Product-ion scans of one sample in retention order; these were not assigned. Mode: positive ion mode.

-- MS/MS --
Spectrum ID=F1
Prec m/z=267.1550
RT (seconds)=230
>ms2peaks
- 91.053 (28)
- 97.094 (20)
- 99.064 (21)
- 139.835 (8)
- 149.100 (21)
- 155.107 (21)
- 163.067 (15)
- 189.084 (20)
- 191.078 (35)
- 223.169 (16)
- 231.141 (20)
- 232.142 (18)
- 249.136 (23)
- 249.178 (5)
- 249.262 (15)
- 250.151 (14)
- 265.138 (25)
- 267.152 (100)

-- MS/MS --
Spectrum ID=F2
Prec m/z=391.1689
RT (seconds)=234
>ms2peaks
- 135.083 (23)
- 159.116 (23)
- 167.040 (22)
- 173.121 (23)
- 189.110 (34)
- 195.104 (56)
- 205.121 (27)
- 209.076 (25)
- 209.121 (25)
- 213.101 (34)
- 232.122 (25)
- 233.084 (24)
- 245.129 (21)
- 271.107 (24)
- 320.195 (27)
- 355.202 (56)
- 373.197 (46)
- 373.230 (100)

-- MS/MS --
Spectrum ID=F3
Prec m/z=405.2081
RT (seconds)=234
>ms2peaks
- 105.032 (80)
- 161.073 (41)
- 163.074 (100)
- 167.074 (41)
- 167.147 (53)
- 179.074 (47)
- 199.100 (51)
- 217.093 (47)
- 217.116 (82)
- 217.147 (64)
- 234.087 (49)
- 245.136 (49)
- 269.111 (55)
- 269.133 (91)
- 339.137 (54)
- 387.201 (86)
- 388.176 (42)
- 403.279 (51)

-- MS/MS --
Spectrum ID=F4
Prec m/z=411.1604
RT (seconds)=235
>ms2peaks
- 105.037 (15)
- 157.082 (17)
- 165.082 (16)
- 167.014 (15)
- 169.083 (16)
- 199.081 (20)
- 209.119 (11)
- 215.133 (12)
- 225.115 (14)
- 228.163 (13)
- 240.121 (12)
- 267.055 (17)
- 291.122 (37)
- 340.230 (12)
- 379.254 (12)
- 409.216 (31)
- 409.260 (18)
- 411.162 (100)

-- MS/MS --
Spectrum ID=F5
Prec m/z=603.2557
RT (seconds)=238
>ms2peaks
- 143.116 (10)
- 160.990 (7)
- 179.008 (7)
- 221.053 (10)
- 225.075 (6)
- 261.108 (39)
- 266.128 (6)
- 270.974 (6)
- 273.054 (6)
- 289.126 (7)
- 291.130 (6)
- 337.062 (6)
- 365.092 (18)
- 365.133 (100)
- 366.151 (18)
- 395.099 (6)
- 409.044 (6)
- 503.091 (7)

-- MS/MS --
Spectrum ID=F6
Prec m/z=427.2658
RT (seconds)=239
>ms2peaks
- 83.048 (8)
- 84.965 (7)
- 125.064 (8)
- 133.102 (11)
- 183.106 (9)
- 191.142 (7)
- 203.128 (7)
- 223.066 (10)
- 223.160 (9)
- 259.124 (8)
- 297.158 (8)
- 317.213 (7)
- 339.210 (18)
- 349.167 (9)
- 376.105 (8)
- 411.208 (7)
- 425.247 (19)
- 427.268 (100)

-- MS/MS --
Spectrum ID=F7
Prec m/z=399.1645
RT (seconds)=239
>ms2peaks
- 89.061 (13)
- 105.036 (18)
- 107.042 (17)
- 149.035 (14)
- 149.061 (100)
- 165.087 (13)
- 175.137 (16)
- 193.059 (30)
- 206.170 (14)
- 219.072 (17)
- 233.105 (18)
- 297.196 (18)
- 308.080 (14)
- 337.148 (13)
- 349.229 (15)
- 364.260 (14)
- 381.233 (15)
- 397.169 (19)

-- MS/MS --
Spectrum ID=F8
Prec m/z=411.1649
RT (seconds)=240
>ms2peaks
- 95.053 (19)
- 105.027 (13)
- 127.120 (14)
- 135.062 (19)
- 165.016 (14)
- 189.090 (14)
- 189.107 (12)
- 205.115 (16)
- 207.135 (13)
- 241.001 (14)
- 275.195 (13)
- 286.177 (12)
- 291.122 (28)
- 340.226 (12)
- 357.196 (14)
- 377.238 (25)
- 409.232 (24)
- 411.165 (100)

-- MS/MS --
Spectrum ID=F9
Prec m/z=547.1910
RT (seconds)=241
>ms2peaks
- 193.138 (6)
- 199.147 (6)
- 233.077 (21)
- 246.161 (5)
- 261.103 (10)
- 263.115 (5)
- 307.161 (11)
- 311.072 (6)
- 318.082 (5)
- 337.030 (7)
- 337.099 (100)
- 338.054 (5)
- 338.098 (12)
- 351.241 (5)
- 356.136 (5)
- 461.253 (6)
- 488.220 (5)
- 545.330 (8)

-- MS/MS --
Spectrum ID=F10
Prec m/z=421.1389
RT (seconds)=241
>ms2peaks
- 95.083 (22)
- 97.101 (39)
- 143.113 (31)
- 153.127 (26)
- 165.076 (26)
- 180.984 (30)
- 183.074 (30)
- 193.157 (28)
- 209.054 (21)
- 236.118 (24)
- 261.109 (21)
- 281.024 (25)
- 305.149 (23)
- 349.172 (27)
- 375.212 (32)
- 403.265 (55)
- 419.196 (23)
- 421.140 (100)

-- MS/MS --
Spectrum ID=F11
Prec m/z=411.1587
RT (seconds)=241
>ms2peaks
- 113.043 (23)
- 113.056 (24)
- 141.085 (26)
- 149.063 (36)
- 150.102 (28)
- 161.097 (44)
- 167.032 (36)
- 175.135 (24)
- 191.149 (26)
- 199.144 (23)
- 245.090 (31)
- 268.120 (35)
- 277.214 (25)
- 293.117 (23)
- 297.067 (38)
- 409.211 (32)
- 409.256 (42)
- 411.155 (100)

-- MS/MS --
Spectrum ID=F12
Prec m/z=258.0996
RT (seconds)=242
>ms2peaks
- 95.084 (8)
- 105.033 (78)
- 151.028 (9)
- 160.987 (15)
- 163.048 (11)
- 163.075 (100)
- 164.051 (19)
- 164.075 (53)
- 179.009 (30)
- 191.064 (12)
- 196.955 (7)
- 196.983 (15)
- 197.013 (30)
- 215.015 (40)
- 237.048 (8)
- 240.093 (11)
- 240.128 (28)
- 258.096 (63)

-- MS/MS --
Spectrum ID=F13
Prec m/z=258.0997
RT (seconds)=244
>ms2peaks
- 95.092 (19)
- 105.038 (49)
- 106.028 (17)
- 163.035 (20)
- 163.069 (100)
- 164.077 (83)
- 165.083 (22)
- 178.994 (19)
- 191.050 (18)
- 197.008 (26)
- 211.030 (29)
- 214.937 (18)
- 215.021 (56)
- 226.231 (19)
- 235.034 (17)
- 239.120 (30)
- 240.129 (42)
- 243.079 (21)

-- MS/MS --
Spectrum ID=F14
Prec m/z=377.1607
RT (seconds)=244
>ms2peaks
- 99.047 (18)
- 105.035 (20)
- 137.043 (29)
- 149.057 (100)
- 163.069 (25)
- 171.099 (22)
- 180.061 (19)
- 185.063 (29)
- 219.134 (21)
- 228.134 (23)
- 229.068 (29)
- 260.072 (20)
- 278.226 (19)
- 313.077 (21)
- 335.102 (21)
- 339.183 (20)
- 339.203 (20)
- 375.175 (37)

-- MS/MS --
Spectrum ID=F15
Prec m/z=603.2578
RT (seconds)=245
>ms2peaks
- 261.111 (25)
- 365.132 (100)
- 366.137 (21)
- 367.194 (4)

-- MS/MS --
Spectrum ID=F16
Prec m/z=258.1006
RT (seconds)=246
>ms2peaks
- 105.033 (59)
- 117.091 (49)
- 119.085 (13)
- 163.075 (82)
- 164.000 (13)
- 164.075 (77)
- 179.000 (34)
- 191.037 (14)
- 191.060 (38)
- 197.010 (56)
- 197.080 (13)
- 209.057 (16)
- 215.019 (68)
- 221.126 (13)
- 240.133 (85)
- 241.144 (14)
- 253.037 (13)
- 258.097 (100)

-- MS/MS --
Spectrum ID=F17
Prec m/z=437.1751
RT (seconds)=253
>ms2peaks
- 99.074 (19)
- 124.075 (17)
- 163.068 (18)
- 167.079 (28)
- 195.069 (20)
- 219.178 (23)
- 227.134 (26)
- 291.199 (23)
- 333.167 (36)
- 358.181 (23)
- 377.128 (17)
- 377.157 (42)
- 378.163 (20)
- 403.240 (17)
- 417.264 (30)
- 435.204 (20)
- 435.249 (96)
- 435.275 (100)

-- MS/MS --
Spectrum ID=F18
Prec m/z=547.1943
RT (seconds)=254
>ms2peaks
- 233.042 (5)
- 233.078 (13)
- 234.092 (6)
- 261.077 (6)
- 293.118 (5)
- 293.161 (8)
- 295.142 (4)
- 337.101 (100)
- 338.088 (15)
- 338.112 (18)
- 339.102 (6)
- 375.134 (5)
- 376.180 (7)
- 388.900 (4)
- 396.272 (4)
- 447.209 (5)
- 488.140 (5)
- 511.255 (5)

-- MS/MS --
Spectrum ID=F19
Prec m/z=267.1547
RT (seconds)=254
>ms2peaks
- 119.083 (9)
- 149.065 (8)
- 187.140 (2)
- 191.147 (7)
- 193.157 (6)
- 197.841 (3)
- 208.089 (7)
- 209.140 (10)
- 213.129 (5)
- 220.147 (6)
- 226.211 (9)
- 234.126 (6)
- 238.076 (10)
- 239.134 (12)
- 249.150 (7)
- 249.187 (8)
- 264.015 (6)
- 267.152 (100)

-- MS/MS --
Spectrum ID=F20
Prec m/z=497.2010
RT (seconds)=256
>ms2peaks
- 191.105 (7)
- 228.052 (7)
- 257.117 (14)
- 259.093 (100)
- 260.098 (24)
- 261.111 (84)
- 271.150 (8)
- 285.069 (8)
- 290.072 (8)
- 317.105 (15)
- 371.161 (7)
- 420.150 (8)
- 421.093 (9)
- 437.175 (16)
- 451.143 (7)
- 479.288 (7)
- 481.339 (8)
- 497.197 (84)

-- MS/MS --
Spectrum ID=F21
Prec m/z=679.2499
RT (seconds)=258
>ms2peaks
- 337.097 (49)
- 338.109 (8)
- 365.137 (100)
- 366.136 (20)

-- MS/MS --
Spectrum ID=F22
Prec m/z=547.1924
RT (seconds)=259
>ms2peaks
- 233.082 (20)
- 261.121 (5)
- 337.104 (100)
- 338.106 (25)

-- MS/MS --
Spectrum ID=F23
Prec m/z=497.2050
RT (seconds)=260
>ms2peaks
- 105.032 (8)
- 127.074 (9)
- 153.068 (11)
- 165.085 (9)
- 166.064 (7)
- 175.117 (8)
- 194.987 (7)
- 233.109 (7)
- 253.077 (7)
- 259.097 (13)
- 261.110 (100)
- 262.111 (14)
- 293.160 (9)
- 337.110 (7)
- 425.287 (9)
- 437.192 (13)
- 495.297 (9)
- 497.199 (69)

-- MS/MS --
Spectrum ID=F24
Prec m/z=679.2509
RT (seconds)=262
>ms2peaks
- 337.107 (68)
- 338.107 (12)
- 365.136 (100)
- 366.138 (25)
- 367.108 (5)
- 367.146 (5)

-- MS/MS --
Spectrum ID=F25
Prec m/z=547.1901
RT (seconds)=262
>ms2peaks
- 125.041 (4)
- 233.074 (12)
- 337.104 (100)
- 338.100 (30)
- 531.305 (4)

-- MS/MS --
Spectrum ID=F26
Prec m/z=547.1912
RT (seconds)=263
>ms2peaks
- 233.040 (5)
- 233.077 (17)
- 281.177 (4)
- 337.105 (100)
- 338.106 (19)
- 339.110 (5)

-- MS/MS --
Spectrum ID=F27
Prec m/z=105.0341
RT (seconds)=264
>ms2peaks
- 104.057 (12)
- 105.034 (100)
- 105.526 (2)

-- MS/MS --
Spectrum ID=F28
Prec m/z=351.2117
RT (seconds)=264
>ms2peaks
- 99.046 (4)
- 105.071 (6)
- 156.107 (4)
- 163.069 (5)
- 165.123 (4)
- 167.085 (4)
- 172.117 (4)
- 187.139 (5)
- 193.120 (6)
- 200.074 (6)
- 204.128 (7)
- 249.069 (6)
- 277.120 (4)
- 288.077 (5)
- 297.174 (5)
- 349.138 (5)
- 349.214 (7)
- 351.211 (100)

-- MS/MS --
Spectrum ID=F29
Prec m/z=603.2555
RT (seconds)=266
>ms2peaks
- 91.056 (8)
- 183.116 (8)
- 215.011 (7)
- 217.150 (7)
- 224.121 (7)
- 241.144 (7)
- 261.097 (30)
- 285.097 (10)
- 289.105 (6)
- 293.179 (7)
- 356.117 (7)
- 365.136 (100)
- 366.130 (22)
- 367.153 (12)
- 408.035 (7)
- 433.255 (9)
- 489.173 (7)
- 601.049 (6)

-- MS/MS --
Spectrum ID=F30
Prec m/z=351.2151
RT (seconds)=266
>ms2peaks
- 91.060 (5)
- 95.974 (5)
- 127.116 (6)
- 149.133 (5)
- 151.096 (10)
- 165.128 (5)
- 219.125 (5)
- 227.123 (6)
- 237.083 (5)
- 259.194 (5)
- 286.084 (5)
- 286.107 (5)
- 290.146 (6)
- 303.118 (5)
- 317.213 (5)
- 349.160 (5)
- 349.198 (16)
- 351.211 (100)

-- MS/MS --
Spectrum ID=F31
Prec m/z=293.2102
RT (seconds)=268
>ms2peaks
- 107.077 (14)
- 149.053 (19)
- 151.093 (18)
- 155.098 (20)
- 175.115 (24)
- 183.101 (39)
- 195.087 (16)
- 198.945 (27)
- 235.052 (13)
- 235.095 (19)
- 237.143 (20)
- 253.110 (19)
- 275.172 (18)
- 277.219 (67)
- 286.994 (15)
- 291.150 (23)
- 291.181 (13)
- 293.206 (100)

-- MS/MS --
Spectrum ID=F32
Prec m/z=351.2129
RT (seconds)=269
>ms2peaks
- 99.042 (10)
- 99.087 (12)
- 191.143 (13)
- 193.074 (9)
- 193.130 (12)
- 222.145 (9)
- 229.166 (8)
- 241.110 (11)
- 251.172 (9)
- 264.942 (9)
- 269.083 (12)
- 273.083 (14)
- 275.161 (8)
- 334.291 (9)
- 347.217 (9)
- 349.135 (10)
- 349.193 (36)
- 351.209 (100)

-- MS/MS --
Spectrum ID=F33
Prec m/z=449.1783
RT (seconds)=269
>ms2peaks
- 127.113 (7)
- 159.106 (10)
- 163.071 (8)
- 165.020 (8)
- 167.041 (9)
- 167.107 (7)
- 183.085 (7)
- 208.099 (10)
- 245.123 (8)
- 249.122 (9)
- 253.147 (11)
- 307.150 (10)
- 333.219 (12)
- 430.249 (8)
- 432.241 (8)
- 447.210 (14)
- 447.244 (9)
- 449.180 (100)

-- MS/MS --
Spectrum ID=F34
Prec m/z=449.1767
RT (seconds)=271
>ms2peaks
- 109.058 (4)
- 175.071 (4)
- 227.128 (6)
- 228.133 (4)
- 239.098 (3)
- 241.128 (9)
- 245.139 (14)
- 247.138 (3)
- 259.154 (12)
- 333.095 (10)
- 334.088 (5)
- 429.244 (7)
- 430.226 (3)
- 431.214 (4)
- 447.232 (6)
- 447.250 (6)
- 447.288 (4)
- 449.177 (100)

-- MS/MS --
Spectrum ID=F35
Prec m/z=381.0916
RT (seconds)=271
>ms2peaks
- 133.068 (17)
- 161.094 (17)
- 164.081 (21)
- 177.085 (16)
- 183.061 (19)
- 209.078 (15)
- 222.186 (19)
- 227.133 (15)
- 281.050 (16)
- 289.089 (17)
- 307.200 (16)
- 319.206 (20)
- 363.216 (30)
- 363.254 (16)
- 379.143 (15)
- 379.270 (16)
- 379.327 (17)
- 381.093 (100)

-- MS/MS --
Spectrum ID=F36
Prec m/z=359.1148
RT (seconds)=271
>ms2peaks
- 105.024 (9)
- 113.091 (9)
- 143.088 (7)
- 149.058 (43)
- 163.040 (9)
- 163.074 (100)
- 185.139 (9)
- 192.967 (7)
- 193.028 (11)
- 193.052 (9)
- 196.110 (10)
- 209.126 (9)
- 239.125 (7)
- 272.995 (8)
- 279.200 (8)
- 321.120 (7)
- 339.187 (8)
- 357.176 (10)

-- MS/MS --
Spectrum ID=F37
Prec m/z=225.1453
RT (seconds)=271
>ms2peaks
- 135.078 (77)
- 149.097 (77)
- 163.114 (69)
- 167.005 (83)
- 177.089 (51)
- 181.154 (95)
- 193.091 (100)
- 194.098 (95)

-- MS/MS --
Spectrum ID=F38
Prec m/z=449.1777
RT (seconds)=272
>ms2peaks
- 164.145 (4)
- 199.138 (4)
- 227.130 (4)
- 233.073 (7)
- 245.125 (4)
- 246.141 (10)
- 255.105 (6)
- 259.128 (4)
- 259.156 (11)
- 280.153 (4)
- 294.221 (4)
- 297.212 (6)
- 301.035 (5)
- 333.096 (12)
- 429.247 (13)
- 447.227 (4)
- 447.265 (6)
- 449.173 (100)

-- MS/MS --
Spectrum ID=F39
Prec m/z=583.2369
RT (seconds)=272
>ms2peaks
- 173.105 (8)
- 183.120 (9)
- 243.140 (8)
- 255.076 (8)
- 283.125 (7)
- 307.144 (9)
- 337.102 (10)
- 375.214 (12)
- 403.172 (17)
- 429.255 (8)
- 463.181 (7)
- 463.206 (13)
- 464.196 (8)
- 523.190 (21)
- 523.234 (17)
- 524.226 (7)
- 581.362 (13)
- 583.235 (100)

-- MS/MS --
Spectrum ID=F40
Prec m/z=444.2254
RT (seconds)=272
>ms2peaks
- 109.063 (12)
- 125.096 (13)
- 135.121 (12)
- 149.060 (12)
- 159.067 (12)
- 163.072 (18)
- 185.133 (13)
- 217.101 (12)
- 233.015 (12)
- 233.048 (12)
- 233.078 (100)
- 234.075 (15)
- 282.011 (14)
- 290.162 (15)
- 333.100 (12)
- 341.234 (13)
- 427.190 (17)
- 427.216 (14)

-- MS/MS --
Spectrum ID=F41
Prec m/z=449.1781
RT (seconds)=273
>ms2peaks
- 105.037 (14)
- 117.067 (15)
- 132.105 (13)
- 136.071 (14)
- 160.993 (21)
- 227.130 (13)
- 228.928 (14)
- 229.041 (17)
- 229.072 (22)
- 231.127 (13)
- 233.084 (12)
- 241.125 (16)
- 253.024 (20)
- 325.197 (15)
- 379.210 (12)
- 429.242 (19)
- 447.206 (24)
- 449.172 (100)

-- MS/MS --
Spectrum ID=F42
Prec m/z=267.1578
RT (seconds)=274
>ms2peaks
- 95.054 (17)
- 97.099 (19)
- 109.104 (16)
- 121.103 (15)
- 125.087 (25)
- 127.080 (24)
- 135.112 (22)
- 154.069 (22)
- 155.098 (21)
- 181.128 (14)
- 185.129 (20)
- 197.075 (19)
- 215.011 (18)
- 231.156 (15)
- 249.137 (15)
- 251.148 (17)
- 251.198 (38)
- 267.156 (100)

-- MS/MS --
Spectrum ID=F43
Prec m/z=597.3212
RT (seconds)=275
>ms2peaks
- 117.034 (4)
- 133.069 (4)
- 143.101 (4)
- 148.084 (5)
- 163.078 (7)
- 211.079 (10)
- 213.094 (11)
- 225.063 (6)
- 225.092 (9)
- 239.109 (6)
- 281.152 (100)
- 282.162 (22)
- 337.088 (5)
- 379.186 (5)
- 549.280 (6)
- 595.323 (5)

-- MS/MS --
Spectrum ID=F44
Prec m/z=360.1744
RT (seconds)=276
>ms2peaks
- 105.034 (11)
- 117.038 (7)
- 149.064 (62)
- 163.076 (100)
- 164.076 (14)
- 185.108 (7)
- 193.050 (56)
- 194.050 (11)
- 202.091 (7)
- 267.058 (7)
- 277.162 (9)
- 287.206 (7)
- 304.178 (7)
- 307.235 (6)
- 313.240 (6)
- 325.192 (9)
- 341.182 (6)
- 344.135 (6)

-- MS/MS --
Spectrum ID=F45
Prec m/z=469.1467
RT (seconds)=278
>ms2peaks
- 133.091 (11)
- 165.130 (11)
- 175.074 (10)
- 195.100 (9)
- 205.122 (10)
- 213.117 (11)
- 233.079 (32)
- 247.203 (12)
- 261.108 (66)
- 261.186 (15)
- 262.100 (11)
- 305.181 (13)
- 323.112 (9)
- 342.081 (11)
- 355.155 (9)
- 452.268 (14)
- 453.275 (9)
- 469.153 (100)

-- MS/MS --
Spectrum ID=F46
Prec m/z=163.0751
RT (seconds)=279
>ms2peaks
- 105.012 (7)
- 105.033 (21)
- 106.024 (6)
- 163.072 (100)

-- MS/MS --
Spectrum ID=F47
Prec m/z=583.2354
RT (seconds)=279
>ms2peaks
- 95.089 (10)
- 129.058 (10)
- 145.108 (12)
- 209.114 (11)
- 217.003 (12)
- 227.136 (12)
- 233.093 (11)
- 262.156 (11)
- 267.152 (51)
- 303.083 (10)
- 337.090 (27)
- 403.171 (11)
- 523.061 (12)
- 523.203 (21)
- 581.231 (14)
- 581.316 (16)
- 581.367 (12)
- 583.231 (100)

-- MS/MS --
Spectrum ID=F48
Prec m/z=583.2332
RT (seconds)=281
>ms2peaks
- 183.063 (44)
- 227.115 (49)
- 250.036 (36)
- 261.142 (34)
- 267.158 (61)
- 330.072 (39)
- 337.038 (36)
- 337.081 (49)
- 365.142 (100)
- 373.051 (42)
- 409.188 (49)
- 415.270 (35)
- 463.200 (45)
- 523.203 (62)
- 557.099 (35)
- 581.214 (65)
- 581.301 (41)
- 581.370 (52)

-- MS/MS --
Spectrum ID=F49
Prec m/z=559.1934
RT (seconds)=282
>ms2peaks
- 131.054 (20)
- 137.040 (22)
- 143.112 (21)
- 197.013 (24)
- 233.077 (26)
- 251.035 (20)
- 262.103 (20)
- 293.170 (20)
- 337.045 (26)
- 337.102 (100)
- 338.086 (22)
- 347.179 (20)
- 353.096 (38)
- 468.310 (23)
- 491.365 (20)
- 505.267 (23)
- 508.262 (21)
- 543.290 (21)

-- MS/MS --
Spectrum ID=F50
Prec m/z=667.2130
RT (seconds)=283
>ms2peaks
- 170.124 (6)
- 287.162 (7)
- 337.030 (7)
- 337.100 (100)
- 337.206 (8)
- 338.103 (16)
- 339.110 (9)
- 352.977 (7)
- 353.101 (79)
- 353.159 (10)
- 353.195 (31)
- 354.087 (11)
- 354.210 (6)
- 527.251 (6)
- 549.236 (14)
- 609.237 (7)
- 609.302 (7)
- 610.259 (7)

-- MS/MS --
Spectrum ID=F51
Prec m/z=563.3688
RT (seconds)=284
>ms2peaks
- 111.079 (38)
- 165.047 (39)
- 167.108 (36)
- 227.129 (79)
- 233.073 (39)
- 243.098 (35)
- 247.134 (100)
- 249.161 (49)
- 261.090 (38)
- 278.193 (50)
- 323.181 (52)
- 337.100 (36)
- 349.199 (35)
- 355.115 (34)
- 373.190 (49)
- 447.280 (42)
- 560.429 (35)
- 561.326 (55)

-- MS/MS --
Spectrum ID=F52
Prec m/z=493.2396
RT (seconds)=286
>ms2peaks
- 135.031 (55)
- 163.115 (69)
- 168.117 (42)
- 173.065 (51)
- 231.175 (81)
- 233.079 (48)
- 265.145 (65)
- 281.144 (42)
- 297.122 (43)
- 303.039 (38)
- 337.117 (40)
- 341.235 (40)
- 364.126 (38)
- 377.259 (48)
- 378.226 (42)
- 395.264 (56)
- 450.986 (48)
- 491.261 (100)

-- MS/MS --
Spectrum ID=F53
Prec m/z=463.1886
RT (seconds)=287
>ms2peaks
- 121.104 (3)
- 123.113 (4)
- 173.120 (4)
- 187.113 (4)
- 229.032 (3)
- 229.071 (4)
- 233.068 (8)
- 236.959 (3)
- 261.112 (4)
- 303.127 (4)
- 315.176 (4)
- 316.109 (3)
- 347.102 (11)
- 375.107 (3)
- 427.317 (3)
- 461.163 (3)
- 461.253 (5)
- 463.191 (100)

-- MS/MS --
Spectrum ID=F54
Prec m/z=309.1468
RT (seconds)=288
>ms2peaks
- 133.065 (6)
- 137.065 (12)
- 147.085 (11)
- 148.039 (6)
- 157.084 (6)
- 162.068 (16)
- 178.078 (7)
- 189.080 (6)
- 195.114 (6)
- 216.094 (8)
- 235.079 (9)
- 267.075 (6)
- 277.116 (14)
- 291.197 (23)
- 293.209 (7)
- 307.148 (6)
- 307.183 (13)
- 309.148 (100)

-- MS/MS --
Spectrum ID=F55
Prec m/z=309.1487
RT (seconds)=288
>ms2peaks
- 95.082 (33)
- 103.055 (31)
- 107.043 (33)
- 137.058 (35)
- 149.063 (64)
- 159.082 (40)
- 162.067 (35)
- 176.077 (37)
- 179.113 (30)
- 223.192 (36)
- 236.879 (30)
- 252.074 (49)
- 267.081 (52)
- 268.102 (34)
- 273.130 (43)
- 277.120 (46)
- 291.179 (51)
- 293.201 (100)

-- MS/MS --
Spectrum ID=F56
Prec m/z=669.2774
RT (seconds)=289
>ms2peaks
- 143.083 (40)
- 163.055 (49)
- 173.079 (40)
- 337.097 (49)
- 353.058 (56)
- 353.207 (40)
- 354.244 (44)
- 355.238 (47)
- 365.126 (73)
- 369.141 (39)
- 411.203 (40)
- 489.209 (88)
- 549.115 (51)
- 549.238 (82)
- 571.214 (38)
- 609.255 (100)
- 611.269 (47)
- 667.319 (42)

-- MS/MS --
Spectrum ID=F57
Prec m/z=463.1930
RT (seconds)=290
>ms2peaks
- 97.100 (6)
- 143.076 (9)
- 145.092 (6)
- 164.083 (8)
- 195.110 (6)
- 210.132 (8)
- 233.009 (6)
- 241.124 (6)
- 243.088 (9)
- 275.139 (6)
- 281.008 (7)
- 341.156 (14)
- 347.099 (10)
- 363.276 (6)
- 425.242 (5)
- 443.272 (7)
- 461.287 (10)
- 463.191 (100)

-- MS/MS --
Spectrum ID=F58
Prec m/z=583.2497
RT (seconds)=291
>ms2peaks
- 269.140 (14)
- 335.213 (9)
- 337.027 (5)
- 337.103 (100)
- 338.075 (9)
- 338.109 (19)

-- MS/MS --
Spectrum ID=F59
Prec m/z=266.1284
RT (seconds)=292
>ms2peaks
- 98.985 (30)
- 105.017 (72)
- 107.049 (53)
- 135.027 (38)
- 145.073 (47)
- 163.082 (100)
- 167.111 (67)
- 173.086 (19)
- 197.003 (62)
- 225.088 (62)
- 247.174 (39)
- 249.155 (50)
- 250.142 (57)

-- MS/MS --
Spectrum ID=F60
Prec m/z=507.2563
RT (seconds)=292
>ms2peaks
- 149.061 (9)
- 154.086 (14)
- 195.107 (17)
- 249.198 (12)
- 261.107 (100)
- 262.101 (19)
- 267.051 (12)
- 281.153 (14)
- 295.111 (10)
- 299.231 (9)
- 321.245 (9)
- 337.099 (16)
- 341.176 (12)
- 346.243 (8)
- 350.222 (8)
- 469.330 (10)
- 475.087 (12)
- 505.302 (20)

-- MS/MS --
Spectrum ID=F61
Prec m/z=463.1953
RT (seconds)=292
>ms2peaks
- 145.068 (9)
- 149.060 (18)
- 159.115 (12)
- 173.132 (7)
- 196.176 (8)
- 217.072 (8)
- 221.115 (7)
- 223.171 (11)
- 233.083 (7)
- 243.077 (17)
- 251.128 (10)
- 261.119 (10)
- 281.143 (8)
- 337.189 (7)
- 341.169 (12)
- 429.256 (7)
- 432.233 (7)
- 463.193 (100)

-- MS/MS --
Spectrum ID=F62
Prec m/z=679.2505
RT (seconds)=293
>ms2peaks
- 337.105 (37)
- 338.093 (5)
- 365.135 (100)
- 366.126 (28)
- 367.139 (6)

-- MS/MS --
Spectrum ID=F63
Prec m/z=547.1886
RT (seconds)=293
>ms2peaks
- 209.112 (6)
- 233.079 (11)
- 337.101 (100)
- 338.102 (13)
- 339.129 (5)
- 403.244 (4)

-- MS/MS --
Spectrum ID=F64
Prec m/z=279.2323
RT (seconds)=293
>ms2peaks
- 97.101 (67)
- 109.104 (100)
- 135.120 (65)
- 151.145 (53)
- 153.079 (61)
- 159.077 (75)
- 165.088 (95)
- 166.125 (60)
- 175.158 (72)
- 189.051 (89)
- 195.103 (95)
- 203.126 (60)
- 234.227 (59)
- 243.203 (60)
- 251.151 (57)
- 261.212 (53)
- 262.187 (89)
- 277.219 (67)

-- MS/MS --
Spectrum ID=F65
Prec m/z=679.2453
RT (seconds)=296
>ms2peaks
- 337.103 (43)
- 338.109 (6)
- 365.134 (100)
- 366.137 (21)
- 367.136 (5)

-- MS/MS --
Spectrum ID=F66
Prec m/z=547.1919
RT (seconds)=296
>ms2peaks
- 227.136 (5)
- 233.018 (6)
- 233.081 (25)
- 234.085 (5)
- 335.088 (9)
- 336.090 (7)
- 337.100 (100)
- 338.114 (19)
- 339.120 (5)
- 358.046 (4)
- 545.289 (5)

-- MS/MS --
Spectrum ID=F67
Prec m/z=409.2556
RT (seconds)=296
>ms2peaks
- 95.076 (12)
- 116.074 (13)
- 203.174 (13)
- 211.120 (16)
- 226.101 (12)
- 270.989 (12)
- 275.107 (14)
- 279.209 (13)
- 291.170 (14)
- 293.203 (13)
- 326.186 (15)
- 328.168 (13)
- 339.207 (14)
- 367.090 (17)
- 393.275 (13)
- 407.191 (15)
- 407.241 (19)
- 409.253 (100)

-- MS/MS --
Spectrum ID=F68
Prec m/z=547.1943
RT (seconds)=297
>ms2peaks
- 212.139 (5)
- 233.073 (20)
- 234.085 (5)
- 261.114 (5)
- 335.090 (5)
- 337.043 (9)
- 337.102 (100)
- 338.100 (26)
- 339.109 (5)
- 545.331 (5)

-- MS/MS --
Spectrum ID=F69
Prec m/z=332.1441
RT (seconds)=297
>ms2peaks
- 91.056 (8)
- 95.088 (9)
- 127.074 (7)
- 148.038 (6)
- 149.028 (13)
- 149.058 (100)
- 150.064 (6)
- 165.057 (10)
- 197.112 (10)
- 239.121 (11)
- 248.091 (10)
- 251.192 (7)
- 253.016 (7)
- 259.091 (9)
- 277.198 (10)
- 297.208 (10)
- 315.104 (6)
- 317.163 (6)

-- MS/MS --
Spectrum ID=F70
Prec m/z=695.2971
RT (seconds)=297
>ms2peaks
- 251.164 (13)
- 254.168 (18)
- 325.223 (14)
- 337.098 (14)
- 353.158 (14)
- 353.194 (17)
- 373.193 (15)
- 377.165 (18)
- 383.194 (18)
- 389.132 (15)
- 398.980 (14)
- 476.160 (16)
- 575.179 (13)
- 575.218 (20)
- 635.266 (30)
- 636.252 (24)
- 637.271 (14)
- 695.290 (100)

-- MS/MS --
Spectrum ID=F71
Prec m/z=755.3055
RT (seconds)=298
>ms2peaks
- 129.082 (6)
- 195.120 (5)
- 221.120 (8)
- 261.173 (6)
- 267.157 (5)
- 295.211 (5)
- 373.161 (7)
- 395.190 (6)
- 445.223 (5)
- 456.199 (6)
- 515.242 (6)
- 635.251 (8)
- 636.270 (8)
- 695.236 (6)
- 695.291 (15)
- 696.289 (5)
- 753.370 (7)
- 755.308 (100)

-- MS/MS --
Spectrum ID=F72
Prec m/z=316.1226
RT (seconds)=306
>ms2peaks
- 105.031 (8)
- 149.059 (100)
- 150.061 (10)
- 279.207 (8)
- 279.230 (12)

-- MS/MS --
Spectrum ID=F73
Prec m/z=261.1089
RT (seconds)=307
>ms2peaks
- 139.076 (4)
- 173.117 (3)
- 207.117 (2)
- 219.138 (2)
- 227.134 (3)
- 259.155 (2)
- 261.105 (100)

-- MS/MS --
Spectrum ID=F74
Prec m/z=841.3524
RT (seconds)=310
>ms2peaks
- 167.087 (8)
- 185.125 (7)
- 193.108 (7)
- 230.125 (6)
- 279.181 (12)
- 339.196 (8)
- 389.173 (6)
- 481.218 (9)
- 525.270 (7)
- 543.222 (7)
- 601.310 (8)
- 662.255 (9)
- 721.294 (17)
- 722.323 (8)
- 781.303 (17)
- 781.365 (18)
- 782.299 (9)
- 841.349 (100)

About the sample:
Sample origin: Homo sapiens
Mass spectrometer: maXis
Run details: extract: 80% methanol; clinical group: deceased; method: reverse phase C18, positive ESI, maXis II; treatment: decomposition of donor body outdoors; material: skin swab
Project: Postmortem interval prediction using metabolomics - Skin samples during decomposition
